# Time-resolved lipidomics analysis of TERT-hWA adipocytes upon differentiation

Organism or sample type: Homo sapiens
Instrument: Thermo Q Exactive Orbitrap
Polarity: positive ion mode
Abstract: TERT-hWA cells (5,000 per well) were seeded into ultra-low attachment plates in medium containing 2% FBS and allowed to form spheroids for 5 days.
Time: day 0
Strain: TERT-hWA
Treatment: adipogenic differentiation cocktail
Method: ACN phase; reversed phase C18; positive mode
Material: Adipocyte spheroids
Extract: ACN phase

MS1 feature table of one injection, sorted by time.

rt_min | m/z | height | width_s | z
11.49 | 373.140 | 4.5e4 | 167 | -
11.49 | 326.269 | 3.6e4 | 48 | -
11.54 | 794.570 | 7.8e4 | 13 | -
11.54 | 330.170 | 3.9e4 | 27 | -
11.54 | 406.330 | 3.8e4 | 48 | -
11.54 | 480.158 | 3.7e4 | 37 | -
11.54 | 479.395 | 3.4e4 | 16 | -
11.54 | 422.385 | 3.3e4 | 24 | -
11.63 | 643.492 | 4.4e4 | 11 | -
11.67 | 738.624 | 6.7e4 | 11 | -
11.67 | 468.816 | 3.6e4 | 24 | -
11.67 | 305.245 | 3.3e4 | 21 | -
11.72 | 336.238 | 4.1e4 | 35 | -
11.72 | 541.451 | 3.8e4 | 13 | -
11.72 | 375.067 | 3.3e4 | 29 | -
11.76 | 533.456 | 4.6e4 | 59 | -
11.76 | 281.136 | 3.9e4 | 27 | -
11.76 | 381.341 | 3.9e4 | 35 | -
11.76 | 431.238 | 3.6e4 | 32 | -
11.76 | 476.906 | 3.1e4 | 21 | -
11.80 | 776.560 | 8.3e4 | 13 | -
11.85 | 494.830 | 7.7e4 | 311 | -
11.85 | 393.288 | 4.4e4 | 21 | -
11.85 | 366.264 | 3.8e4 | 40 | -
11.85 | 277.142 | 3.6e4 | 24 | -
11.89 | 596.610 | 9.6e4 | 19 | -
11.89 | 628.193 | 4.4e4 | 35 | -
11.89 | 698.793 | 3.9e4 | 24 | -
11.89 | 776.807 | 3.5e4 | 51 | -
11.94 | 537.494 | 8.7e4 | 16 | -
11.94 | 949.795 | 8.3e4 | 13 | -
11.94 | 537.570 | 6.8e4 | 11 | -
11.94 | 559.473 | 5.3e4 | 11 | -
11.94 | 326.254 | 4.5e4 | 73 | -
11.94 | 329.230 | 3.9e4 | 32 | -
11.98 | 800.617 | 1.3e5 | 38 | 1
11.98 | 532.531 | 8.8e4 | 21 | -
11.98 | 320.243 | 3.8e4 | 16 | -
12.03 | 712.235 | 1.5e5 | 13 | 1
12.03 | 630.805 | 5.6e4 | 127 | -
12.03 | 273.139 | 4.1e4 | 102 | -
12.03 | 285.243 | 3.3e4 | 30 | -
12.07 | 770.570 | 1.2e5 | 16 | 1
12.07 | 470.813 | 4.4e4 | 62 | -
12.12 | 1146.328 | 7.6e4 | 11 | -
12.12 | 252.181 | 3.8e4 | 48 | -
12.12 | 427.847 | 3.2e4 | 45 | -
12.16 | 474.489 | 5.7e4 | 16 | -
12.16 | 733.622 | 5.0e4 | 22 | -
12.16 | 794.607 | 4.9e4 | 19 | -
12.16 | 360.237 | 4.1e4 | 30 | -
12.16 | 288.922 | 3.7e4 | 24 | -
12.16 | 604.791 | 3.6e4 | 27 | -
12.16 | 312.253 | 3.5e4 | 27 | -
12.21 | 778.575 | 1.1e5 | 16 | 1
12.21 | 774.546 | 1.1e5 | 16 | -
12.21 | 796.525 | 6.2e4 | 11 | -
12.21 | 733.558 | 4.2e4 | 13 | -
12.21 | 276.879 | 3.8e4 | 43 | -
12.21 | 344.035 | 3.6e4 | 86 | -
12.25 | 744.591 | 1.0e5 | 38 | -
12.25 | 724.490 | 1.0e5 | 13 | -
12.25 | 390.249 | 4.0e4 | 91 | -
12.25 | 408.311 | 3.9e4 | 105 | -
12.30 | 748.586 | 1.5e5 | 59 | 1
12.30 | 255.121 | 3.3e4 | 40 | -
12.34 | 641.513 | 1.0e5 | 16 | -
12.34 | 636.557 | 8.6e4 | 11 | -
12.34 | 718.575 | 7.3e4 | 38 | -
12.34 | 640.834 | 5.5e4 | 279 | -
12.34 | 320.244 | 3.6e4 | 24 | -
12.39 | 456.230 | 5.5e4 | 648 | -
12.39 | 777.813 | 4.0e4 | 86 | -
12.39 | 399.250 | 3.8e4 | 35 | -
12.43 | 796.585 | 6.9e4 | 32 | -
12.43 | 610.542 | 4.5e4 | 11 | -
12.43 | 381.189 | 4.2e4 | 148 | -
12.47 | 838.633 | 6.3e4 | 35 | -
12.47 | 708.820 | 5.1e4 | 158 | -
12.56 | 796.622 | 4.4e4 | 24 | -
12.56 | 284.994 | 3.9e4 | 22 | -
12.56 | 476.905 | 3.8e4 | 35 | -
12.56 | 495.835 | 3.3e4 | 30 | -
12.56 | 351.178 | 3.2e4 | 27 | -
12.61 | 562.818 | 5.7e4 | 316 | -
12.61 | 276.181 | 4.3e4 | 62 | -
12.61 | 698.792 | 4.2e4 | 86 | -
12.61 | 294.264 | 3.7e4 | 70 | -
12.66 | 336.238 | 3.9e4 | 51 | -
12.66 | 404.265 | 3.5e4 | 35 | -
12.74 | 720.591 | 9.5e4 | 46 | -
12.74 | 551.552 | 5.4e4 | 13 | -
12.74 | 582.863 | 3.2e4 | 21 | -
12.79 | 334.223 | 6.9e4 | 1024 | -
12.79 | 803.544 | 4.5e4 | 43 | -
12.79 | 406.244 | 3.4e4 | 38 | -
12.83 | 610.541 | 9.0e4 | 11 | -
12.83 | 284.186 | 4.6e4 | 153 | -
12.83 | 541.451 | 4.3e4 | 110 | -
12.83 | 360.311 | 3.8e4 | 43 | -
